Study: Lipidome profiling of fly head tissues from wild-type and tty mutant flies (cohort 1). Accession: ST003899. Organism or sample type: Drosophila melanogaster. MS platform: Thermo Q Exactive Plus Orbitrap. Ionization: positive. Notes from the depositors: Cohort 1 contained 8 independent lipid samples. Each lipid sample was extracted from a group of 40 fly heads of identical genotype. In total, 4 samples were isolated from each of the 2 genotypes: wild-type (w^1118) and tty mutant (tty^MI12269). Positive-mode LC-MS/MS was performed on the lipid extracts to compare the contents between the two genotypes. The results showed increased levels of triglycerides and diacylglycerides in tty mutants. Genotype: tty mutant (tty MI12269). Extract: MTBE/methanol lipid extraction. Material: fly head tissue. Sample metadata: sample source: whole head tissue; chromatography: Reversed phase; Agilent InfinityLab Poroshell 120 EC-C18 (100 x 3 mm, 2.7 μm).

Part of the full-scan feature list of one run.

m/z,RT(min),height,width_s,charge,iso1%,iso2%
573.488,12.10,4.4e6,15,1,38,9
425.446,12.14,9.5e5,9,1,25,-
322.318,12.14,7.6e5,13,-,-,-
383.399,12.15,8.3e6,15,1,28,-
312.289,12.15,4.9e6,10,1,20,-
762.528,12.15,1.6e6,15,-,-,-
760.503,12.15,7.5e5,13,-,-,-
397.415,12.15,5.3e5,10,-,-,-
338.342,12.17,2.8e8,13,1,25,-
675.676,12.17,6.4e7,10,-,-,-
677.682,12.17,7.3e6,10,-,-,-
758.496,12.17,6.1e6,16,-,-,-
882.518,12.17,1.1e6,13,1,32,-
369.384,12.17,1.4e6,15,1,28,-
697.658,12.19,3.9e6,10,1,43,-
678.686,12.19,1.1e6,11,-,-,-
676.679,12.20,3.2e7,10,-,-,-
876.559,12.20,2.1e7,12,1,48,15
360.323,12.20,1.6e7,12,1,24,-
599.503,12.20,9.1e6,15,1,41,9
340.348,12.20,7.6e6,13,-,-,-
826.544,12.20,2.7e6,12,1,47,12
759.500,12.20,2.6e6,16,-,-,-
881.515,12.20,2.0e6,13,-,-,-
763.531,12.20,6.4e5,15,1,30,-
524.303,12.20,6.2e5,13,1,30,-
809.517,12.21,1.8e6,13,1,48,14
859.533,12.22,7.3e6,12,1,52,15
321.315,12.22,3.1e6,13,-,-,-
376.297,12.22,8.3e5,14,1,25,-
676.491,12.23,2.7e6,17,1,39,9
523.299,12.25,1.6e6,12,-,-,-
460.363,12.26,3.4e6,12,1,30,-
784.512,12.30,4.2e7,13,1,47,13
806.494,12.30,2.0e6,12,1,49,11
789.547,12.30,1.1e6,13,-,-,-
549.488,12.32,3.3e6,18,1,39,8
734.496,12.32,1.4e6,12,1,41,-
512.467,12.32,1.1e6,11,1,35,-
788.543,12.33,2.2e6,13,-,-,-
547.520,12.34,5.8e5,11,1,44,-
721.501,12.35,5.4e5,11,1,43,14
702.506,12.36,7.0e6,13,1,43,10
738.528,12.36,1.9e6,12,1,42,9
852.560,12.39,1.5e7,11,1,51,14
575.503,12.39,1.1e7,14,1,42,9
835.533,12.39,7.7e6,12,1,47,15
816.538,12.39,8.8e5,12,1,61,15
857.515,12.40,1.8e6,9,1,49,-
339.326,12.40,8.2e5,10,1,30,-
631.481,12.42,2.9e6,11,1,38,-
690.507,12.42,9.7e5,15,1,48,-
464.373,12.42,9.0e5,21,1,32,-
506.420,12.43,1.5e6,17,1,35,-
520.436,12.43,8.3e5,21,-,-,-
419.315,12.44,1.0e7,21,1,29,-
762.518,12.45,1.2e6,13,1,19,-
642.893,12.47,9.4e5,8,2,71,-
760.512,12.48,1.0e7,15,1,45,-
883.530,12.49,1.7e6,16,1,53,17
878.575,12.49,2.2e7,14,1,51,16
601.519,12.49,1.1e7,16,1,44,10
861.549,12.49,8.5e6,14,1,50,15
764.543,12.49,5.6e6,11,1,46,11
747.517,12.50,1.4e6,11,1,43,11
660.460,12.50,5.3e5,12,-,-,-
842.554,12.51,5.9e5,15,1,53,-
688.536,12.54,1.6e6,10,1,43,10
570.547,12.55,7.4e5,10,-,-,-
759.588,12.57,8.2e5,11,-,-,-
678.507,12.59,9.2e6,11,1,42,10
728.522,12.59,9.2e6,11,1,45,10
778.538,12.59,2.7e6,10,1,50,15
353.341,12.59,1.9e6,10,1,27,3
522.597,12.59,7.3e5,11,-,-,-
773.533,12.60,6.5e5,9,-,-,-
866.575,12.60,5.9e5,16,1,55,-
790.559,12.61,2.9e6,11,1,48,-
716.522,12.62,2.0e6,12,1,42,12
809.513,12.63,7.4e5,16,-,-,-
786.528,12.64,3.6e7,16,1,47,-
633.497,12.64,1.1e7,11,1,40,8
474.415,12.64,5.8e6,9,1,30,4
502.447,12.64,6.6e5,8,1,34,-
433.331,12.64,5.5e5,17,1,37,-
439.378,12.67,1.5e6,10,-,-,-
457.389,12.67,5.5e5,10,1,34,-
808.510,12.68,1.6e6,16,-,-,-
774.527,12.68,1.0e6,13,1,44,-
789.536,12.68,8.4e5,15,-,-,-
551.504,12.68,7.0e5,14,-,-,-
818.554,12.68,5.7e5,11,1,50,-
672.541,12.68,5.6e5,9,1,38,-
837.549,12.68,1.7e6,11,1,51,15
637.463,12.68,6.1e5,11,-,-,-
704.523,12.73,5.6e7,10,1,42,10
754.538,12.73,1.7e7,9,1,45,12
736.491,12.73,9.0e6,10,1,47,11
854.575,12.73,3.0e6,11,1,52,-
373.368,12.73,2.7e6,9,1,25,-
686.476,12.73,2.5e6,10,1,42,9
636.460,12.73,1.6e6,11,-,-,-
340.357,12.74,9.6e6,10,1,24,3
577.519,12.74,2.9e6,14,1,42,10
390.394,12.74,2.5e6,8,1,23,4
692.523,12.74,1.5e6,16,1,45,-
726.504,12.74,1.3e6,9,1,43,-
766.559,12.78,9.4e5,9,1,47,15
762.528,12.79,7.0e6,13,1,43,-
635.513,12.81,1.5e6,11,1,40,10
714.497,12.81,7.9e5,11,1,22,-
366.373,12.81,5.4e6,12,-,-,-
702.552,12.81,8.4e5,12,1,46,-
662.476,12.85,1.6e7,11,1,39,8
712.491,12.86,7.8e6,11,1,42,-
752.520,12.86,3.3e6,11,1,48,-
863.564,12.86,3.0e6,10,1,49,15
367.376,12.86,1.6e6,10,-,-,-
742.538,12.86,1.5e6,14,1,41,-
885.546,12.86,5.2e5,9,1,55,18
730.538,12.87,1.7e8,12,1,45,12
880.591,12.87,6.6e6,10,1,50,13
603.535,12.87,4.4e6,11,1,44,10
554.442,12.87,1.5e6,10,1,35,9
802.535,12.88,6.4e5,7,-,-,-
791.552,12.89,8.2e5,15,-,-,-
500.431,12.90,3.7e6,12,1,33,6
780.554,12.91,3.1e7,10,1,50,14
568.457,12.91,1.7e6,9,1,44,10
788.543,12.92,3.4e7,13,1,47,13
647.512,12.92,1.3e6,11,1,41,8
810.525,12.92,1.3e6,12,1,47,11
696.541,12.92,7.6e5,10,-,-,-
700.492,12.93,6.7e5,12,-,-,-
689.494,12.94,2.1e7,13,-,-,-
718.538,12.94,7.9e6,15,1,44,11
677.523,12.94,4.9e6,11,1,40,10
710.473,12.94,1.0e6,11,-,-,-
792.575,12.94,6.5e5,12,1,53,21
768.554,12.96,6.7e5,10,1,61,13
690.497,12.97,4.5e6,12,-,-,-
688.491,12.98,4.7e7,13,-,-,-
547.472,12.98,5.2e5,11,-,-,-
659.512,13.00,1.2e7,11,1,40,9
691.500,13.00,8.7e5,13,-,-,-
738.507,13.00,5.6e7,11,1,46,12
550.629,13.00,4.0e6,11,1,35,8
760.488,13.00,1.0e6,10,-,-,-
779.539,13.02,1.1e6,11,-,-,-
756.554,13.06,1.5e8,12,1,47,12
447.347,13.06,3.6e6,11,1,33,-
778.535,13.06,2.3e6,12,-,-,-
526.447,13.06,1.2e6,11,1,35,10
716.567,13.06,1.5e7,9,1,45,12
698.556,13.06,3.3e6,9,1,45,11
676.491,13.07,3.4e6,10,1,39,9
726.507,13.09,6.2e5,9,1,47,-
425.362,13.09,5.9e5,17,1,32,-
706.538,13.10,2.2e7,10,1,41,10
744.553,13.11,1.4e7,11,1,46,12
737.492,13.13,8.5e5,11,-,-,-
738.647,13.15,3.4e6,10,1,44,11
683.509,13.15,7.6e5,8,-,-,-
804.551,13.16,2.1e6,8,1,48,13
814.559,13.16,5.8e5,16,1,54,-
782.569,13.17,1.6e8,11,1,49,13
714.507,13.17,1.0e8,13,1,45,11
661.528,13.17,4.4e7,10,1,41,8
736.489,13.17,1.8e6,11,-,-,-
379.336,13.17,8.7e5,10,1,36,-
520.509,13.17,5.5e5,8,1,40,-
573.488,13.18,7.1e5,12,1,47,-
502.447,13.20,7.4e6,10,1,36,7
664.491,13.20,3.7e6,10,1,34,8
700.573,13.20,2.4e6,10,1,42,12
791.562,13.20,1.7e6,13,1,28,-
754.536,13.20,1.6e6,9,-,-,-
467.409,13.20,1.6e6,10,1,32,-
485.420,13.20,7.5e5,9,-,-,-
702.507,13.22,5.1e6,11,1,48,10
732.554,13.23,1.4e8,11,1,44,11
770.569,13.23,5.7e6,11,1,46,-
790.559,13.23,3.3e6,15,-,-,-
718.584,13.23,2.0e6,10,1,50,14
755.539,13.23,8.0e5,10,-,-,-
762.503,13.26,1.8e6,10,-,-,-
673.527,13.28,5.4e5,11,-,-,-
740.522,13.29,1.7e8,11,1,47,12
763.507,13.29,9.5e5,10,-,-,-
599.504,13.29,8.4e5,11,-,-,-
721.558,13.30,1.7e6,14,-,-,-
730.584,13.30,7.3e5,8,1,33,-
841.643,13.30,5.3e5,10,1,53,-
690.507,13.32,9.3e7,10,1,40,10
720.554,13.32,4.3e6,13,-,-,-
663.545,13.32,3.2e6,10,1,44,-
712.489,13.33,1.1e6,9,-,-,-
728.522,13.35,4.1e6,13,-,-,-
678.507,13.35,1.2e6,10,1,34,10
549.488,13.37,1.2e6,9,-,-,-
713.492,13.37,5.2e5,10,-,-,-
758.569,13.38,3.3e8,10,1,47,12
528.462,13.38,3.8e6,12,1,33,-
781.554,13.38,1.6e6,9,-,-,-
538.162,13.38,1.4e6,8,1,28,-
816.575,13.38,6.3e5,13,-,-,-
536.166,13.40,5.0e6,10,1,36,-
729.526,13.40,1.8e6,12,-,-,-
368.389,13.40,5.8e5,11,-,-,-
675.544,13.41,2.1e6,10,1,46,-
755.619,13.41,1.2e6,12,-,-,-
752.607,13.41,6.5e5,12,-,-,-
746.569,13.43,1.0e7,16,1,48,-
753.613,13.45,1.0e7,11,1,40,-
748.575,13.45,1.3e6,12,1,18,-
705.554,13.45,9.7e5,12,1,48,10
817.643,13.45,7.5e5,12,1,68,-
516.462,13.45,7.1e5,15,1,43,-
716.523,13.46,2.4e8,12,1,44,11
784.585,13.46,1.4e8,13,1,50,13
687.544,13.46,8.2e6,12,1,42,11
575.504,13.46,1.8e6,12,-,-,-
554.515,13.47,5.6e5,11,-,-,-
803.626,13.47,5.3e5,11,1,63,-
806.567,13.48,7.6e5,13,1,56,-
576.507,13.51,7.6e5,12,-,-,-
575.489,13.52,5.4e5,7,1,38,-
704.523,13.54,6.9e6,11,1,40,7
700.528,13.54,2.5e6,12,1,44,-
554.478,13.54,1.5e6,12,-,-,-
518.493,13.54,6.8e5,9,1,51,-
542.478,13.54,6.7e5,12,-,-,-
582.473,13.54,6.2e5,9,-,-,-
744.598,13.56,1.9e6,9,1,46,15
774.591,13.56,1.3e6,13,1,29,-
843.659,13.57,6.0e5,15,-,-,-
555.482,13.57,6.1e5,12,1,21,-
734.570,13.58,5.0e7,11,1,46,11
772.585,13.58,1.1e7,13,1,47,-
764.519,13.59,1.5e6,11,-,-,-
743.541,13.60,7.7e7,14,1,26,4
482.457,13.62,9.0e5,11,1,37,-
742.538,13.63,1.7e8,13,-,-,-
690.563,13.63,3.1e7,11,1,22,-
548.540,13.63,7.2e5,10,-,-,-
676.528,13.63,6.9e5,10,1,30,-
689.559,13.65,7.3e7,11,-,-,-
692.569,13.65,1.1e6,8,-,-,-
601.519,13.65,8.7e5,11,1,48,-
765.523,13.65,8.4e5,13,-,-,-
711.542,13.65,5.4e5,9,1,49,-
760.584,13.66,1.6e8,12,1,47,12
730.538,13.66,9.0e6,13,-,-,-
692.523,13.66,3.6e6,11,1,42,11
728.604,13.66,1.2e6,10,1,50,-
744.598,13.66,5.8e5,4,-,-,-
513.452,13.66,5.6e5,10,-,-,-
580.494,13.67,8.7e5,12,1,37,-
798.600,13.67,5.9e5,13,-,-,-
544.457,13.69,1.6e6,10,1,43,-
458.420,13.69,9.2e5,11,-,-,-
701.559,13.69,5.9e5,10,1,54,-
530.478,13.70,8.2e6,10,1,35,7
731.542,13.70,4.0e6,12,-,-,-
538.520,13.70,2.9e6,10,1,36,-
520.509,13.70,9.4e5,12,-,-,-
495.441,13.72,1.5e6,10,-,-,-
443.273,13.72,6.7e5,10,-,-,-
577.519,13.73,1.5e6,10,1,42,13
714.544,13.73,7.2e5,8,1,36,-
805.643,13.73,5.2e5,8,1,53,-
718.538,13.75,1.8e8,10,1,44,11
610.184,13.75,4.0e6,10,1,39,-
748.585,13.75,3.7e6,14,1,50,13
703.547,13.75,1.7e6,10,-,-,-
496.444,13.75,5.4e5,10,1,22,-
702.544,13.77,3.4e6,11,-,-,-
612.180,13.77,1.2e6,10,-,-,-
819.659,13.77,7.0e5,10,1,58,17
786.600,13.78,9.9e7,13,1,49,13
706.539,13.78,1.1e6,15,-,-,-
558.500,13.78,7.8e5,8,-,-,-
808.582,13.78,6.4e5,10,1,56,-
722.550,13.79,5.4e5,10,-,-,-
606.509,13.79,5.2e5,9,-,-,-
691.576,13.81,4.8e6,12,1,51,-
704.578,13.81,9.9e5,11,-,-,-
556.494,13.82,9.3e6,11,1,38,-
521.457,13.82,7.2e5,13,1,46,-
774.601,13.83,5.3e6,15,1,45,12
703.575,13.83,2.6e6,12,-,-,-
767.539,13.83,8.1e5,15,-,-,-
311.258,13.83,8.0e5,15,-,-,-
770.605,13.83,6.7e5,11,-,-,-
747.562,13.84,4.0e6,13,1,16,-
603.535,13.84,1.1e6,13,-,-,-
570.473,13.85,7.8e5,12,1,45,-
604.538,13.89,5.4e5,12,-,-,-
744.554,13.89,1.9e8,13,-,-,-
587.540,13.89,8.4e5,11,-,-,-
584.516,13.89,6.7e5,11,-,-,-
544.494,13.89,6.3e5,12,-,-,-
831.659,13.89,5.8e5,11,1,51,-
812.616,13.89,5.7e5,13,-,-,-
845.674,13.91,8.0e5,12,-,-,-
745.557,13.92,8.9e7,13,-,-,-
582.509,13.92,9.4e6,12,1,38,-
731.568,13.92,3.0e6,10,-,-,-
678.544,13.92,9.2e5,11,-,-,-
537.536,13.92,6.1e5,11,1,41,-
632.525,13.92,5.3e5,10,-,-,-
728.559,13.93,1.5e8,12,1,46,-
715.576,13.93,1.5e6,12,1,50,-
766.535,13.94,1.7e6,15,-,-,-
746.604,13.94,6.9e5,10,1,43,-
829.679,13.95,7.5e5,11,1,53,-
800.616,13.96,5.7e5,16,-,-,-
750.540,13.96,1.2e6,12,1,54,11
547.528,13.96,5.7e5,10,1,21,-
716.559,13.98,8.0e5,12,1,57,-
762.600,13.99,1.9e7,11,1,50,13
684.203,13.99,3.6e6,11,1,63,43
570.510,13.99,1.9e6,11,1,37,9
546.525,13.99,1.4e6,11,-,-,-
608.525,14.02,4.9e6,11,1,40,-
704.559,14.03,1.3e7,11,1,44,-
756.635,14.03,5.2e5,9,1,56,-
717.591,14.04,1.8e7,11,1,43,10
720.556,14.04,5.7e6,10,1,42,11
664.457,14.04,2.5e6,10,-,-,-
770.569,14.04,1.9e6,12,1,56,8
764.574,14.04,1.8e6,10,1,58,-
790.623,14.05,2.7e6,11,1,21,4
610.531,14.05,5.5e5,9,-,-,-
788.616,14.08,2.0e7,11,1,50,-
663.454,14.08,5.0e6,10,-,-,-
772.621,14.08,3.9e6,11,1,54,14
750.558,14.08,1.4e6,10,1,58,-
680.481,14.08,1.4e6,10,1,48,13
624.236,14.08,8.6e5,10,-,-,-
768.552,14.08,5.8e5,17,1,53,-
665.461,14.08,5.2e5,10,1,26,-
596.525,14.08,7.7e5,18,-,-,-
597.529,14.08,5.3e5,12,-,-,-
558.510,14.09,1.8e6,11,-,-,-
589.556,14.11,1.1e6,13,-,-,-
548.540,14.12,2.5e6,12,-,-,-
566.551,14.13,9.2e6,12,1,40,8
733.583,14.13,4.1e6,11,1,15,2
730.575,14.14,2.0e8,13,1,47,-
746.569,14.14,4.8e7,13,1,44,11
572.489,14.14,2.0e6,11,1,40,-
831.695,14.14,1.1e6,13,1,54,-
720.611,14.14,8.3e5,13,1,26,-
559.513,14.14,6.4e5,11,-,-,-
634.541,14.15,2.7e6,11,1,44,-
753.559,14.15,1.1e6,16,-,-,-
549.544,14.15,9.9e5,12,1,20,-
584.525,14.19,2.4e7,11,1,38,8
752.556,14.19,2.3e6,16,-,-,-
719.608,14.19,1.7e6,11,-,-,-
817.679,14.19,7.6e5,12,-,-,-
718.575,14.19,7.2e5,11,-,-,-
567.499,14.19,7.0e5,10,1,47,11
598.504,14.20,4.0e6,10,1,36,9
814.632,14.20,1.6e6,12,1,54,16
549.488,14.20,1.5e6,11,1,46,11
761.219,14.20,7.7e5,11,1,44,-
772.585,14.23,5.2e6,13,1,50,-
758.221,14.23,3.5e6,10,1,62,43
568.567,14.26,8.5e5,11,-,-,-
774.590,14.26,5.7e5,11,-,-,-
756.590,14.27,1.6e7,12,1,48,13
565.567,14.27,1.2e6,10,1,37,11
311.258,14.27,9.9e5,13,-,-,-
642.410,14.27,6.1e5,10,-,-,-
698.255,14.28,1.5e6,10,1,58,37
610.541,14.29,1.7e7,11,1,40,9
624.520,14.29,5.7e6,11,1,40,9
706.575,14.30,2.2e6,11,1,44,9
575.504,14.30,6.4e5,10,1,41,11
615.496,14.30,5.8e5,11,-,-,-
580.567,14.31,7.2e5,10,1,47,-
574.556,14.31,5.9e5,9,-,-,-
732.589,14.34,3.7e7,11,1,41,10
598.541,14.34,3.1e6,11,1,39,-
754.573,14.34,7.3e5,12,-,-,-
790.633,14.34,6.0e5,11,1,49,-
605.585,14.37,2.0e6,11,1,38,8
636.556,14.38,6.2e6,11,1,44,9
612.521,14.38,7.3e5,11,1,50,-
748.585,14.38,5.7e5,9,1,65,-
650.536,14.39,2.2e6,10,1,41,9
835.238,14.39,6.4e5,11,-,-,-
624.556,14.41,1.0e6,15,1,41,-
832.241,14.42,2.4e6,10,1,74,52
780.588,14.43,6.0e5,11,1,51,-
774.601,14.44,2.9e6,11,1,48,13
758.606,14.45,2.4e7,12,1,48,13
594.582,14.45,4.3e6,10,1,41,10
